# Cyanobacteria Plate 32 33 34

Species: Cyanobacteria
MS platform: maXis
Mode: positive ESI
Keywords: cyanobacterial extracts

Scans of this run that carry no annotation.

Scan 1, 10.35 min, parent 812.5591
[171.0354, 62]
[313.2743, 45]
[636.5168, 123]
[682.5245, 87]
[683.5247, 50]
[721.5514, 64]
[723.5548, 261]
[724.5523, 83]
[725.5471, 41]
[739.5413, 48]
[778.5226, 39]
[795.5358, 66]
[809.5946, 57]
[812.5613, 999]

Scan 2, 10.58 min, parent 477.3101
[166.0543, 642]
[184.0593, 394]
[256.2657, 908]
[284.2943, 999]
[477.3052, 751]

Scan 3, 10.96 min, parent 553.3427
[385.1453, 72]
[441.2155, 127]
[497.2785, 999]
[497.3492, 81]
[498.2859, 271]
[499.2813, 119]
[550.6288, 200]
[551.4981, 49]

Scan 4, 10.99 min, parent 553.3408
[254.0972, 61]
[441.2153, 117]
[497.2802, 999]
[498.2807, 343]
[499.2815, 148]
[516.2861, 57]
[550.6343, 96]
[551.6326, 71]

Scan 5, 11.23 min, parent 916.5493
[172.0963, 234]
[194.0771, 81]
[253.1097, 61]
[254.0996, 999]
[255.1004, 177]
[504.2453, 53]
[538.2527, 64]
[577.2856, 51]
[636.2963, 62]
[637.2993, 147]
[638.2969, 64]
[685.4356, 290]
[686.4410, 86]
[913.5803, 74]

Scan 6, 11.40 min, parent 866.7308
[204.1198, 95]
[283.2603, 224]
[284.2659, 89]
[459.2245, 166]
[519.2365, 70]
[531.2491, 71]
[532.2408, 78]
[533.2535, 830]
[591.2472, 82]
[592.2677, 958]
[593.2756, 999]
[594.2830, 133]
[866.7295, 55]

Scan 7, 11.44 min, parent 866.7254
[283.2646, 115]
[284.2642, 36]
[461.2303, 32]
[519.2458, 30]
[520.2520, 30]
[531.4548, 32]
[532.2502, 34]
[533.2545, 390]
[534.2604, 33]
[591.2577, 35]
[592.2679, 507]
[593.2759, 999]
[594.2792, 40]
[866.7278, 48]

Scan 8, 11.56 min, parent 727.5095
[685.4363, 999]
[686.4371, 337]
[687.4412, 98]
[708.5554, 37]
[724.4947, 59]
[725.5088, 85]

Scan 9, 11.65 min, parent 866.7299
[283.2618, 15]
[459.2213, 40]
[460.2238, 17]
[492.2546, 15]
[515.2514, 14]
[519.2404, 26]
[520.2465, 24]
[533.2559, 455]
[534.2548, 36]
[565.2830, 15]
[591.2617, 24]
[592.2687, 418]
[593.2768, 999]
[594.2811, 53]

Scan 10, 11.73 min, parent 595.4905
[183.0612, 57]
[595.4886, 999]

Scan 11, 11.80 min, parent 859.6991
[195.0605, 61]
[207.0983, 176]
[291.1909, 117]
[449.2827, 60]
[501.3568, 200]
[502.3596, 74]
[551.5067, 83]
[552.5115, 110]
[573.4836, 80]
[687.5450, 64]
[757.5956, 848]
[758.5970, 439]
[759.5999, 126]
[859.6989, 999]

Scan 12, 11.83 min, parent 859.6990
[207.1007, 274]
[291.1950, 138]
[389.2610, 87]
[501.3544, 329]
[502.3560, 112]
[551.5020, 117]
[552.5067, 89]
[574.4890, 87]
[757.5934, 635]
[758.5978, 430]
[759.6002, 91]
[841.6782, 94]
[842.6969, 77]
[859.7006, 999]

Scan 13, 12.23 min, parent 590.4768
[334.2353, 171]
[335.2404, 39]
[534.6050, 41]
[590.4765, 999]

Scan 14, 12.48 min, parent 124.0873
[123.0935, 306]
[124.0868, 999]

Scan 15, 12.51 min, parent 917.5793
[503.2439, 281]
[538.2684, 111]
[552.2760, 146]
[565.2475, 408]
[566.2498, 130]
[579.2617, 479]
[580.2645, 234]
[606.2439, 213]
[607.2551, 496]
[608.2634, 252]
[639.2822, 430]
[640.2856, 171]
[885.5548, 160]
[917.5789, 999]
